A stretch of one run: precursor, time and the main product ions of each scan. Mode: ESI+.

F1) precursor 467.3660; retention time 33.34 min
#1 467.363 : 100
#2 465.337 : 6
#3 347.218 : 4
#4 425.108 : 4
#5 451.352 : 4
#6 355.198 : 3
#7 461.968 : 3
#8 465.719 : 2
#9 464.752 : 2
#10 464.992 : 2
#11 401.117 : 1
#12 465.135 : 1

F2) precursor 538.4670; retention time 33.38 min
#1 329.301 : 100
#2 521.440 : 39
#3 536.606 : 24
#4 271.255 : 21
#5 285.272 : 15
#6 330.334 : 12
#7 387.352 : 12
#8 110.101 : 11
#9 103.075 : 10
#10 522.495 : 9
#11 347.312 : 9
#12 327.193 : 8
#13 536.374 : 8
#14 117.086 : 7
#15 226.997 : 6
#16 272.270 : 6
#17 394.720 : 5
#18 405.447 : 5
#19 487.404 : 5
#20 100.069 : 5
#21 133.103 : 5
#22 464.388 : 5

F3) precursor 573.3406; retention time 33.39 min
#1 571.409 : 100
#2 351.145 : 42
#3 335.119 : 38
#4 322.152 : 31
#5 555.322 : 29
#6 368.134 : 28
#7 367.143 : 27
#8 321.135 : 22
#9 325.086 : 20
#10 353.134 : 20
#11 371.228 : 18
#12 309.088 : 16
#13 130.071 : 16
#14 337.136 : 16
#15 268.105 : 15
#16 352.136 : 13
#17 556.334 : 13
#18 279.078 : 13
#19 132.066 : 12
#20 286.143 : 12
#21 313.100 : 12
#22 317.105 : 11

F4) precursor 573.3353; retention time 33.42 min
#1 571.414 : 100
#2 353.125 : 7
#3 367.144 : 6
#4 368.136 : 5
#5 335.115 : 5
#6 267.082 : 4
#7 353.216 : 4
#8 371.218 : 4
#9 398.289 : 3
#10 321.131 : 3

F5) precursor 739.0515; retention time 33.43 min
#1 291.221 : 100
#2 349.252 : 54
#3 115.073 : 47
#4 736.516 : 43
#5 273.181 : 42
#6 737.488 : 42
#7 117.091 : 38
#8 299.724 : 37
#9 309.283 : 33
#10 407.294 : 33
#11 262.189 : 30
#12 311.299 : 30
#13 465.341 : 30
#14 546.356 : 29
#15 281.194 : 29
#16 371.227 : 28
#17 271.218 : 27
#18 437.263 : 25
#19 292.211 : 24
#20 390.282 : 24
#21 446.014 : 24
#22 379.260 : 24

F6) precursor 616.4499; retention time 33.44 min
#1 616.444 : 100
#2 614.480 : 11
#3 597.473 : 7
#4 314.309 : 5
#5 415.238 : 5
#6 331.184 : 5
#7 530.341 : 4
#8 130.157 : 4
#9 578.001 : 4
#10 311.296 : 3
#11 596.486 : 3
#12 291.062 : 3
#13 316.209 : 3
#14 144.041 : 3
#15 272.165 : 3
#16 309.171 : 3
#17 417.245 : 3
#18 473.314 : 3
#19 347.162 : 3
#20 366.285 : 2
#21 579.381 : 2
#22 614.897 : 2

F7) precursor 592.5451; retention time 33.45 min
#1 130.156 : 100
#2 590.417 : 28
#3 577.460 : 22
#4 489.406 : 21
#5 589.441 : 18
#6 131.158 : 14
#7 325.314 : 11
#8 311.308 : 9
#9 585.134 : 9
#10 123.116 : 9
#11 97.100 : 9
#12 339.309 : 9
#13 576.403 : 8
#14 310.307 : 7
#15 565.199 : 7
#16 327.200 : 7
#17 267.283 : 6
#18 307.301 : 6
#19 378.213 : 6
#20 574.462 : 6
#21 283.162 : 6
#22 312.302 : 6

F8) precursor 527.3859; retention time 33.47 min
#1 527.388 : 100
#2 525.367 : 5
#3 328.199 : 3
#4 507.429 : 2
#5 524.608 : 2
#6 327.209 : 1
#7 524.408 : 1
#8 313.303 : 1
#9 110.077 : 1
#10 508.407 : 1
#11 415.356 : 1
#12 418.226 : 1
#13 480.118 : 1
#14 524.753 : 1
#15 330.309 : 1
#16 283.162 : 1
#17 271.306 : 1
#18 402.323 : 1
#19 508.540 : 1
#20 360.176 : 1
#21 314.211 : 1
#22 499.369 : 1

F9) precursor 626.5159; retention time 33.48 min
#1 626.516 : 100
#2 403.334 : 10
#3 609.481 : 9
#4 299.296 : 9
#5 301.275 : 8
#6 343.312 : 5
#7 475.402 : 3
#8 302.279 : 3
#9 404.128 : 3
#10 323.203 : 3
#11 271.265 : 2
#12 624.466 : 2
#13 345.304 : 2
#14 493.422 : 2
#15 622.870 : 2
#16 130.156 : 2
#17 583.766 : 2
#18 422.349 : 2
#19 359.306 : 2
#20 285.331 : 2
#21 300.299 : 2
#22 498.345 : 2

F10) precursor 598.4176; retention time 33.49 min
#1 598.421 : 100
#2 580.414 : 57
#3 581.416 : 27
#4 283.207 : 10
#5 415.259 : 6
#6 131.091 : 5
#7 284.215 : 4
#8 117.075 : 4
#9 309.198 : 4
#10 583.439 : 4
#11 138.100 : 4
#12 596.432 : 4
#13 579.472 : 4
#14 320.201 : 3
#15 478.710 : 3
#16 493.323 : 3
#17 114.085 : 3
#18 310.222 : 3
#19 298.175 : 3
#20 286.107 : 3
#21 578.567 : 3
#22 419.312 : 3

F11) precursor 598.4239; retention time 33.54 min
#1 598.421 : 100
#2 580.408 : 93
#3 581.409 : 36
#4 582.406 : 9
#5 131.082 : 5
#6 255.222 : 3
#7 364.261 : 3
#8 583.427 : 3

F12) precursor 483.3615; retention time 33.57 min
#1 483.363 : 100
#2 481.348 : 11
#3 481.502 : 3
#4 283.171 : 2
#5 315.276 : 2
#6 440.126 : 2
#7 48.048 : 2
#8 318.237 : 2
#9 425.261 : 2
#10 354.211 : 1
#11 284.105 : 1
#12 400.286 : 1
#13 397.317 : 1
#14 331.282 : 1
#15 424.365 : 1
#16 257.242 : 1
#17 444.284 : 1
#18 480.384 : 1
#19 315.380 : 1
#20 316.214 : 1
#21 316.298 : 1
#22 432.313 : 1

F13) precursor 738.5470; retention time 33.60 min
#1 273.197 : 100
#2 117.086 : 92
#3 283.261 : 76
#4 736.520 : 72
#5 349.264 : 65
#6 407.300 : 58
#7 302.207 : 50
#8 465.342 : 47
#9 429.279 : 35
#10 425.304 : 35
#11 466.358 : 34
#12 735.514 : 33
#13 270.708 : 32
#14 291.224 : 30
#15 448.307 : 29
#16 503.308 : 27
#17 709.478 : 27
#18 101.075 : 27
#19 487.326 : 26
#20 415.372 : 26
#21 735.958 : 25
#22 408.289 : 24

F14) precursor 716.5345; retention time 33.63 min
#1 714.569 : 100
#2 523.387 : 8
#3 285.280 : 7
#4 407.301 : 6
#5 329.305 : 6
#6 117.095 : 5
#7 302.199 : 5
#8 713.578 : 5
#9 487.318 : 4
#10 429.262 : 4
#11 291.201 : 4
#12 698.550 : 3
#13 389.247 : 3
#14 567.442 : 3
#15 465.330 : 3

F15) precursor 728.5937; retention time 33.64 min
#1 598.424 : 100
#2 599.424 : 42
#3 580.411 : 31
#4 130.158 : 22
#5 711.557 : 14
#6 712.566 : 10
#7 329.310 : 10
#8 285.274 : 9
#9 600.428 : 8
#10 726.569 : 7
#11 581.424 : 6
#12 283.207 : 5
#13 709.546 : 5
#14 519.430 : 4
#15 349.263 : 4
#16 725.623 : 4
#17 315.294 : 4
#18 520.421 : 4
#19 479.378 : 3
#20 309.211 : 3
#21 109.091 : 3
#22 331.219 : 3

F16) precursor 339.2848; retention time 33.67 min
#1 339.284 : 100
#2 266.181 : 2
#3 299.315 : 2
#4 321.231 : 1
#5 337.273 : 1
#6 298.800 : 1

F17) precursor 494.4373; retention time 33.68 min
#1 343.321 : 100
#2 460.315 : 58
#3 461.329 : 44
#4 477.420 : 37
#5 401.356 : 36
#6 492.362 : 35
#7 103.069 : 25
#8 492.413 : 25
#9 265.125 : 24
#10 491.357 : 23
#11 371.161 : 22
#12 130.161 : 21
#13 479.441 : 21
#14 128.150 : 20
#15 227.137 : 20
#16 404.352 : 19
#17 257.214 : 18
#18 443.305 : 18
#19 285.287 : 17
#20 357.174 : 17
#21 196.213 : 17
#22 283.167 : 17

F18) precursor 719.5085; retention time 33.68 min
#1 291.206 : 100
#2 273.181 : 81
#3 716.583 : 80
#4 407.300 : 80
#5 447.284 : 77
#6 117.096 : 75
#7 717.532 : 74
#8 663.441 : 68
#9 607.397 : 57
#10 531.894 : 55
#11 408.294 : 48
#12 485.301 : 47
#13 175.131 : 47
#14 293.089 : 47
#15 425.351 : 46
#16 621.416 : 43
#17 429.275 : 42
#18 483.358 : 42
#19 262.188 : 41
#20 386.785 : 40
#21 367.254 : 39
#22 478.785 : 39

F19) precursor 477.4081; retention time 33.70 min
#1 311.292 : 100
#2 341.278 : 65
#3 439.133 : 52
#4 475.349 : 50
#5 461.337 : 41
#6 297.247 : 40
#7 91.055 : 39
#8 373.444 : 34
#9 131.102 : 32
#10 102.131 : 31
#11 445.297 : 31
#12 460.271 : 31
#13 313.350 : 29
#14 334.241 : 29
#15 395.337 : 28
#16 459.282 : 27
#17 423.319 : 26
#18 429.312 : 25
#19 469.414 : 25
#20 474.706 : 25
#21 129.083 : 24
#22 310.227 : 22

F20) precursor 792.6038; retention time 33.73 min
#1 130.157 : 100
#2 792.594 : 15
#3 131.164 : 15
#4 277.097 : 5
#5 278.098 : 3
#6 377.363 : 3

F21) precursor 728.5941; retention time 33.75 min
#1 685.429 : 100
#2 686.432 : 70
#3 598.421 : 36
#4 711.565 : 35
#5 599.431 : 24
#6 687.449 : 21
#7 726.546 : 21
#8 285.280 : 20
#9 479.398 : 18
#10 329.302 : 14
#11 695.450 : 12
#12 712.553 : 12
#13 330.316 : 11
#14 341.207 : 10
#15 479.554 : 9
#16 291.214 : 8
#17 635.442 : 7
#18 325.313 : 7
#19 283.204 : 6
#20 373.320 : 6
#21 580.419 : 6
#22 342.742 : 6

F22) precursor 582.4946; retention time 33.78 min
#1 582.492 : 100
#2 301.274 : 51
#3 359.314 : 15
#4 302.275 : 12
#5 319.277 : 4
#6 377.326 : 3
#7 417.352 : 3
#8 565.446 : 2
#9 97.096 : 2

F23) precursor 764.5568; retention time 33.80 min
#1 102.125 : 100
#2 101.067 : 51
#3 103.124 : 7
#4 283.253 : 5
#5 284.252 : 4

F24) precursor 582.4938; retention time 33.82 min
#1 582.490 : 100
#2 301.272 : 52
#3 302.276 : 12
#4 359.316 : 10
#5 417.349 : 5
#6 319.282 : 5
#7 360.314 : 3
#8 117.086 : 3

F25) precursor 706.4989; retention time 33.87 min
#1 663.450 : 100
#2 439.201 : 71
#3 664.454 : 62
#4 495.264 : 56
#5 383.140 : 32
#6 496.266 : 23
#7 440.196 : 23
#8 607.391 : 19
#9 327.076 : 12
#10 665.454 : 10
#11 384.145 : 9
#12 608.402 : 7
#13 497.271 : 5

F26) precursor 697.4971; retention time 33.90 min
#1 117.091 : 100
#2 273.184 : 84
#3 447.288 : 68
#4 291.221 : 61
#5 407.299 : 58
#6 311.300 : 43
#7 429.275 : 43
#8 278.101 : 36
#9 371.235 : 30
#10 683.534 : 29
#11 302.700 : 28
#12 681.498 : 28
#13 349.264 : 28
#14 679.470 : 27
#15 424.305 : 27
#16 272.709 : 24
#17 389.255 : 24
#18 663.472 : 24
#19 270.781 : 23
#20 360.735 : 23
#21 448.330 : 22
#22 308.229 : 21

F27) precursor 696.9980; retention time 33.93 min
#1 117.087 : 100
#2 291.213 : 89
#3 349.249 : 49
#4 273.189 : 44
#5 407.302 : 40
#6 311.300 : 33
#7 331.216 : 31
#8 447.293 : 29
#9 683.526 : 29
#10 313.191 : 25
#11 503.328 : 24
#12 523.364 : 24
#13 697.003 : 24
#14 487.318 : 24
#15 664.480 : 24
#16 483.363 : 23
#17 545.374 : 23
#18 429.276 : 21
#19 118.090 : 20
#20 679.446 : 20
#21 371.231 : 19
#22 465.329 : 19

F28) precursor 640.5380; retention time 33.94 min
#1 315.287 : 100
#2 623.504 : 38
#3 285.286 : 29
#4 624.517 : 21
#5 373.324 : 16
#6 286.281 : 12
#7 638.517 : 11
#8 316.284 : 11
#9 329.304 : 10
#10 450.381 : 10
#11 621.463 : 9
#12 431.392 : 9
#13 622.485 : 9
#14 625.518 : 8
#15 273.173 : 7
#16 279.176 : 7
#17 331.751 : 7
#18 300.326 : 7
#19 274.171 : 6
#20 391.336 : 6
#21 615.434 : 6
#22 297.183 : 6

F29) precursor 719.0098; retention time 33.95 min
#1 663.448 : 100
#2 439.199 : 51
#3 495.265 : 37
#4 607.388 : 18
#5 383.142 : 17
#6 664.457 : 16
#7 291.221 : 11
#8 327.066 : 11
#9 115.077 : 9
#10 407.293 : 9
#11 117.092 : 9
#12 716.518 : 7
#13 440.196 : 7
#14 273.192 : 6
#15 302.213 : 6
#16 551.336 : 6
#17 429.292 : 6
#18 608.393 : 5
#19 349.257 : 4
#20 272.172 : 4
#21 389.253 : 4
#22 523.382 : 4

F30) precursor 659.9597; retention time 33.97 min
#1 607.383 : 100
#2 101.056 : 73
#3 383.138 : 58
#4 439.204 : 50
#5 327.076 : 34
#6 551.326 : 31
#7 495.261 : 22
#8 608.408 : 7
#9 333.223 : 6
#10 440.214 : 5
#11 657.500 : 4
#12 265.167 : 4
#13 641.485 : 4
#14 102.059 : 4
#15 363.175 : 4
#16 391.254 : 4
#17 496.285 : 4
#18 587.375 : 3
#19 309.200 : 3
#20 477.254 : 3

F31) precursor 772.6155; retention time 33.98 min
#1 772.610 : 100
#2 101.054 : 17
#3 299.297 : 11
#4 111.085 : 9
#5 333.229 : 8
#6 110.051 : 7
#7 283.193 : 6
#8 300.305 : 6
#9 765.783 : 6
#10 756.592 : 5
#11 663.446 : 5
#12 301.279 : 4
#13 475.391 : 4
#14 755.568 : 4
#15 419.307 : 4
#16 581.463 : 4
#17 479.316 : 4
#18 687.585 : 4
#19 337.243 : 3
#20 451.446 : 3
#21 767.042 : 3
#22 317.221 : 3

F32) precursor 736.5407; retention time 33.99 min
#1 736.545 : 100
#2 663.441 : 99
#3 734.548 : 67
#4 733.547 : 60
#5 664.457 : 57
#6 495.268 : 48
#7 439.196 : 46
#8 496.246 : 19
#9 295.198 : 18
#10 440.218 : 17
#11 383.135 : 14
#12 472.339 : 13
#13 448.313 : 13
#14 285.138 : 11
#15 282.171 : 11
#16 300.164 : 11
#17 316.373 : 11
#18 317.040 : 10
#19 300.261 : 10
#20 272.152 : 10
#21 299.729 : 10
#22 331.227 : 10

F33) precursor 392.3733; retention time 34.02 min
#1 285.284 : 100
#2 344.311 : 31
#3 375.340 : 27
#4 126.036 : 26
#5 97.094 : 20
#6 343.383 : 18
#7 359.274 : 17
#8 131.106 : 16
#9 303.353 : 15
#10 343.313 : 14
#11 340.250 : 13
#12 271.054 : 11
#13 286.272 : 11
#14 99.024 : 10
#15 377.301 : 7
#16 368.163 : 5
#17 345.711 : 4

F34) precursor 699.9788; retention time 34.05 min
#1 699.974 : 100
#2 117.085 : 41
#3 683.516 : 21
#4 273.185 : 21
#5 697.494 : 17
#6 389.252 : 17
#7 313.191 : 12
#8 503.308 : 12
#9 429.278 : 12
#10 291.207 : 11
#11 505.328 : 11
#12 101.057 : 11
#13 679.445 : 10
#14 371.257 : 10
#15 563.370 : 9
#16 506.336 : 9
#17 459.267 : 9
#18 303.224 : 9
#19 331.223 : 9
#20 311.290 : 8
#21 390.256 : 8
#22 680.467 : 8

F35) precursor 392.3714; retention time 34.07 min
#1 126.038 : 100
#2 343.310 : 56
#3 285.270 : 54
#4 375.338 : 41
#5 131.110 : 31
#6 98.000 : 30
#7 97.005 : 18
#8 376.350 : 16
#9 112.116 : 13
#10 141.176 : 12
#11 117.098 : 12
#12 99.017 : 12
#13 303.277 : 11
#14 327.993 : 10
#15 358.259 : 8
#16 375.853 : 6
#17 341.394 : 5
#18 346.106 : 5
#19 343.872 : 5
#20 341.282 : 5
#21 285.995 : 4
#22 98.959 : 4

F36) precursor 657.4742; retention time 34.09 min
#1 101.058 : 100
#2 655.499 : 11
#3 639.504 : 9
#4 459.279 : 8
#5 102.060 : 7
#6 355.206 : 7
#7 333.232 : 6
#8 117.084 : 6
#9 640.473 : 5
#10 291.205 : 5
#11 309.212 : 5
#12 599.449 : 4
#13 313.196 : 4
#14 524.381 : 4
#15 640.616 : 4
#16 413.252 : 4
#17 351.239 : 4
#18 482.369 : 4
#19 293.185 : 4
#20 319.307 : 4
#21 641.481 : 3
#22 445.260 : 3

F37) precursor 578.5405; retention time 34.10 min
#1 369.369 : 100
#2 329.307 : 96
#3 285.279 : 52
#4 561.507 : 44
#5 311.334 : 35
#6 301.267 : 28
#7 117.084 : 24
#8 370.369 : 23
#9 435.349 : 22
#10 576.458 : 18
#11 576.636 : 16
#12 475.401 : 14
#13 312.334 : 13
#14 565.464 : 12
#15 387.113 : 11
#16 279.191 : 10
#17 111.115 : 10
#18 545.378 : 9
#19 155.184 : 9
#20 131.096 : 8
#21 293.237 : 8
#22 517.379 : 7

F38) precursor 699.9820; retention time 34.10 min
#1 683.523 : 100
#2 117.087 : 87
#3 503.305 : 74
#4 429.283 : 69
#5 331.218 : 68
#6 487.308 : 53
#7 390.248 : 49
#8 621.426 : 48
#9 697.528 : 47
#10 677.433 : 45
#11 488.323 : 43
#12 313.192 : 43
#13 622.406 : 39
#14 662.491 : 38
#15 545.355 : 38
#16 563.363 : 38
#17 620.420 : 36
#18 447.285 : 35
#19 697.001 : 34
#20 448.305 : 33
#21 371.242 : 33
#22 564.380 : 32

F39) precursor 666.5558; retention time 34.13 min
#1 311.292 : 100
#2 664.456 : 55
#3 608.393 : 43
#4 663.442 : 41
#5 607.396 : 40
#6 439.205 : 36
#7 384.137 : 31
#8 312.293 : 28
#9 552.325 : 28
#10 327.074 : 27
#11 551.324 : 27
#12 383.143 : 25
#13 145.119 : 24
#14 440.207 : 21
#15 289.235 : 21
#16 609.385 : 17
#17 496.267 : 16
#18 325.311 : 14
#19 649.530 : 14
#20 385.156 : 11
#21 495.256 : 11
#22 361.300 : 10

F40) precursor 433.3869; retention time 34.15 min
#1 277.133 : 100
#2 315.108 : 96
#3 168.112 : 94
#4 299.307 : 88
#5 127.147 : 84
#6 334.242 : 78
#7 383.294 : 76
#8 431.317 : 76
#9 416.300 : 74
#10 365.295 : 72
#11 271.277 : 70
#12 276.150 : 68
#13 283.329 : 68
#14 399.299 : 48
#15 327.332 : 40
#16 414.198 : 40
#17 417.382 : 38
#18 196.168 : 32
#19 361.280 : 20
#20 255.158 : 18
#21 431.033 : 14
#22 100.006 : 12

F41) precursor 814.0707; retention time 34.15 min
#1 133.088 : 100
#2 495.258 : 80
#3 334.191 : 74
#4 814.071 : 62
#5 393.221 : 52
#6 424.298 : 49
#7 799.628 : 47
#8 272.702 : 46
#9 400.270 : 46
#10 482.308 : 45
#11 331.719 : 44
#12 421.236 : 43
#13 486.289 : 43
#14 525.307 : 42
#15 613.382 : 42
#16 380.278 : 41
#17 644.955 : 41
#18 407.405 : 40
#19 651.446 : 39
#20 157.080 : 38
#21 302.209 : 38
#22 374.786 : 37

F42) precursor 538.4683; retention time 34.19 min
#1 538.465 : 100
#2 315.287 : 80
#3 316.297 : 16
#4 257.246 : 11
#5 131.105 : 9
#6 536.607 : 6
#7 373.337 : 6
#8 327.201 : 4
#9 317.306 : 4
#10 275.253 : 4
#11 333.296 : 3
#12 366.392 : 3

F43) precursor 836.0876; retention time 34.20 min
#1 273.182 : 100
#2 342.320 : 85
#3 294.693 : 65
#4 429.264 : 58
#5 296.188 : 53
#6 320.729 : 48
#7 493.315 : 48
#8 385.367 : 47
#9 285.149 : 44
#10 487.357 : 43
#11 467.343 : 42
#12 99.079 : 41
#13 388.812 : 40
#14 528.439 : 40
#15 723.531 : 40
#16 282.180 : 39
#17 342.220 : 39
#18 407.315 : 39
#19 488.300 : 39
#20 581.373 : 38
#21 804.111 : 38
#22 274.183 : 37

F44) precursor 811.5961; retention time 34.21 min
#1 805.561 : 100
#2 399.820 : 99
#3 117.084 : 91
#4 407.289 : 77
#5 369.368 : 72
#6 806.045 : 69
#7 302.199 : 68
#8 331.228 : 66
#9 353.218 : 63
#10 805.044 : 63
#11 313.203 : 61
#12 341.336 : 61
#13 356.290 : 55
#14 279.704 : 52
#15 349.269 : 45
#16 487.321 : 45
#17 783.071 : 44
#18 271.206 : 43
#19 416.298 : 42
#20 302.757 : 41
#21 385.356 : 41
#22 584.324 : 41

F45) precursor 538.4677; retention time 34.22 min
#1 315.288 : 100
#2 538.464 : 95
#3 316.292 : 22
#4 373.326 : 12
#5 131.105 : 10
#6 536.600 : 7
#7 257.251 : 5
#8 374.325 : 5
#9 333.304 : 3

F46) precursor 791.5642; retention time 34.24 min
#1 130.157 : 100
#2 336.252 : 7
#3 783.045 : 6
#4 131.162 : 5
#5 278.109 : 5
#6 385.362 : 4
#7 260.093 : 4
#8 784.050 : 4
#9 503.306 : 4
#10 341.343 : 4
#11 287.149 : 4
#12 783.560 : 4
#13 101.063 : 4
#14 273.188 : 4
#15 291.213 : 3
#16 464.281 : 3
#17 405.767 : 3
#18 719.480 : 3
#19 129.070 : 3
#20 327.203 : 3
#21 334.781 : 3

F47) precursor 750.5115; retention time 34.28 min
#1 750.505 : 100
#2 748.031 : 81
#3 101.057 : 70
#4 747.534 : 42
#5 748.536 : 34
#6 341.342 : 31
#7 385.368 : 28
#8 133.089 : 26
#9 356.293 : 25
#10 739.531 : 25
#11 309.195 : 19
#12 321.738 : 16
#13 377.211 : 16
#14 421.242 : 16
#15 311.327 : 14
#16 741.969 : 14
#17 336.263 : 14
#18 741.483 : 13
#19 429.395 : 13
#20 265.164 : 13
#21 397.239 : 13
#22 377.808 : 12

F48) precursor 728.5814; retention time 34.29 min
#1 728.583 : 100
#2 101.058 : 15
#3 726.563 : 12
#4 685.436 : 10
#5 725.549 : 10
#6 301.268 : 10
#7 133.083 : 5
#8 686.451 : 4
#9 717.500 : 3
#10 726.024 : 3
#11 291.719 : 3
#12 385.363 : 3
#13 333.182 : 3
#14 711.577 : 2
#15 353.209 : 2
#16 341.338 : 2
#17 687.447 : 2
#18 560.373 : 2
#19 407.342 : 2
#20 717.974 : 2
#21 447.350 : 2
#22 295.693 : 2

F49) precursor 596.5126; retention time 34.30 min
#1 329.301 : 100
#2 596.509 : 38
#3 579.473 : 34
#4 580.469 : 34
#5 285.279 : 33
#6 387.349 : 32
#7 271.260 : 19
#8 347.311 : 18
#9 594.529 : 18
#10 330.311 : 16
#11 594.357 : 15
#12 291.209 : 13
#13 341.344 : 12
#14 327.206 : 11
#15 395.309 : 11
#16 536.437 : 11
#17 578.452 : 10
#18 594.026 : 9
#19 266.080 : 9
#20 338.254 : 9
#21 287.203 : 9
#22 372.272 : 8

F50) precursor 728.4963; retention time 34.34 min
#1 726.537 : 100
#2 101.057 : 87
#3 725.539 : 69
#4 726.017 : 62
#5 133.084 : 49
#6 341.336 : 43
#7 276.153 : 37
#8 301.274 : 32
#9 685.432 : 31
#10 385.374 : 31
#11 718.007 : 30
#12 726.262 : 29
#13 717.506 : 27
#14 591.354 : 25
#15 407.322 : 22
#16 377.226 : 19
#17 265.156 : 19
#18 378.815 : 19
#19 333.196 : 18
#20 726.974 : 17
#21 380.780 : 17
#22 421.239 : 17

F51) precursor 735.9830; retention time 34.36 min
#1 733.540 : 100
#2 101.056 : 39
#3 735.990 : 22
#4 324.724 : 14
#5 258.182 : 11
#6 324.227 : 10
#7 133.084 : 9
#8 366.760 : 8
#9 284.143 : 7
#10 295.191 : 7
#11 317.196 : 6
#12 347.190 : 6
#13 369.238 : 6
#14 476.352 : 6
#15 663.444 : 5
#16 455.326 : 5
#17 537.378 : 5
#18 301.202 : 5
#19 339.216 : 5
#20 734.008 : 5
#21 342.346 : 5
#22 395.355 : 5

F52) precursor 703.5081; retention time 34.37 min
#1 703.505 : 100
#2 341.343 : 87
#3 694.986 : 63
#4 133.084 : 59
#5 700.493 : 42
#6 117.090 : 38
#7 695.496 : 36
#8 663.460 : 34
#9 700.974 : 32
#10 314.247 : 32
#11 295.687 : 32
#12 701.506 : 31
#13 385.363 : 30
#14 568.859 : 25
#15 320.748 : 24
#16 397.242 : 22
#17 503.295 : 22
#18 317.699 : 22
#19 439.207 : 21
#20 653.436 : 21
#21 377.221 : 20
#22 377.797 : 20

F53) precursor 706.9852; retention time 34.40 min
#1 706.989 : 100
#2 697.474 : 67
#3 358.261 : 65
#4 341.333 : 65
#5 276.154 : 64
#6 704.522 : 60
#7 133.085 : 58
#8 333.186 : 55
#9 314.738 : 53
#10 695.984 : 53
#11 342.335 : 51
#12 254.137 : 49
#13 402.299 : 48
#14 663.443 : 47
#15 117.086 : 41
#16 101.061 : 39
#17 704.017 : 39
#18 385.368 : 36
#19 664.464 : 35
#20 377.209 : 35
#21 297.311 : 32
#22 701.385 : 31

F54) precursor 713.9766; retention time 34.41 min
#1 302.104 : 100
#2 325.304 : 75
#3 101.059 : 56
#4 341.335 : 39
#5 388.268 : 27
#6 256.117 : 26
#7 375.249 : 25
#8 306.144 : 24
#9 273.165 : 24
#10 649.517 : 22
#11 397.240 : 20
#12 711.603 : 20
#13 333.217 : 19
#14 706.442 : 18
#15 270.719 : 17
#16 291.222 : 17
#17 263.163 : 17
#18 711.490 : 17
#19 505.313 : 17
#20 125.091 : 16
#21 133.081 : 16
#22 384.272 : 16

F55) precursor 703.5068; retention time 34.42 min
#1 703.513 : 100
#2 694.991 : 55
#3 341.340 : 52
#4 695.486 : 45
#5 133.084 : 42
#6 385.366 : 34
#7 309.191 : 29
#8 117.091 : 27
#9 265.165 : 26
#10 697.463 : 25
#11 336.259 : 24
#12 333.189 : 22
#13 297.314 : 20
#14 353.210 : 20
#15 378.300 : 20
#16 697.977 : 20
#17 399.814 : 18
#18 569.345 : 18
#19 317.698 : 16
#20 386.368 : 16
#21 695.987 : 16
#22 700.990 : 16

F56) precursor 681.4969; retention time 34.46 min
#1 341.339 : 100
#2 133.083 : 71
#3 672.979 : 55
#4 681.491 : 46
#5 353.211 : 33
#6 663.455 : 32
#7 673.503 : 31
#8 254.144 : 30
#9 297.314 : 27
#10 309.191 : 27
#11 117.087 : 23
#12 385.363 : 23
#13 333.775 : 22
#14 403.349 : 20
#15 421.246 : 20
#16 415.247 : 20
#17 356.290 : 19
#18 673.998 : 19
#19 675.944 : 19
#20 386.363 : 19
#21 667.539 : 18
#22 363.305 : 17

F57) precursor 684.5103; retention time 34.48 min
#1 341.340 : 100
#2 681.986 : 79
#3 254.137 : 78
#4 133.081 : 73
#5 385.360 : 70
#6 421.235 : 54
#7 301.264 : 49
#8 336.253 : 49
#9 276.152 : 45
#10 675.459 : 39
#11 358.283 : 39
#12 667.524 : 36
#13 673.485 : 36
#14 682.513 : 35
#15 380.276 : 34
#16 403.336 : 33
#17 353.214 : 30
#18 333.184 : 29
#19 274.179 : 28
#20 345.291 : 27
#21 674.007 : 27
#22 668.510 : 27

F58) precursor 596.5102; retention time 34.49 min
#1 329.302 : 100
#2 330.301 : 37
#3 596.512 : 27
#4 271.258 : 21
#5 285.282 : 18
#6 299.296 : 18
#7 579.462 : 17
#8 580.481 : 15
#9 387.347 : 15
#10 111.112 : 13
#11 347.315 : 12
#12 300.296 : 10
#13 348.203 : 9
#14 445.386 : 8
#15 115.074 : 7
#16 388.339 : 7
#17 389.278 : 7
#18 261.174 : 5
#19 287.197 : 5
#20 594.439 : 5
#21 405.359 : 5
#22 545.400 : 5

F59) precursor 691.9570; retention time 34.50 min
#1 689.512 : 100
#2 291.214 : 22
#3 407.302 : 12
#4 117.088 : 11
#5 465.339 : 8
#6 270.709 : 7
#7 262.143 : 6
#8 691.963 : 6
#9 295.195 : 4
#10 523.378 : 4
#11 598.453 : 3
#12 657.493 : 3

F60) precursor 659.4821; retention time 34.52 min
#1 341.333 : 100
#2 650.965 : 84
#3 385.364 : 75
#4 133.084 : 65
#5 659.479 : 61
#6 355.788 : 56
#7 653.437 : 49
#8 651.468 : 49
#9 516.310 : 41
#10 353.213 : 35
#11 377.211 : 33
#12 309.186 : 32
#13 254.145 : 28
#14 397.246 : 28
#15 657.491 : 27
#16 459.280 : 26
#17 386.372 : 25
#18 297.309 : 25
#19 295.689 : 23
#20 276.147 : 23
#21 524.833 : 22
#22 635.392 : 22

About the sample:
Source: Streptomyces
Acquired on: micrOTOF-Q II
Setting: deep sea
Method: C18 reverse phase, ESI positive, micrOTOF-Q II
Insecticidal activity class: C
Medium: A1 liquid medium
Extract: ethyl acetate
Material: bacterial culture extract
Project: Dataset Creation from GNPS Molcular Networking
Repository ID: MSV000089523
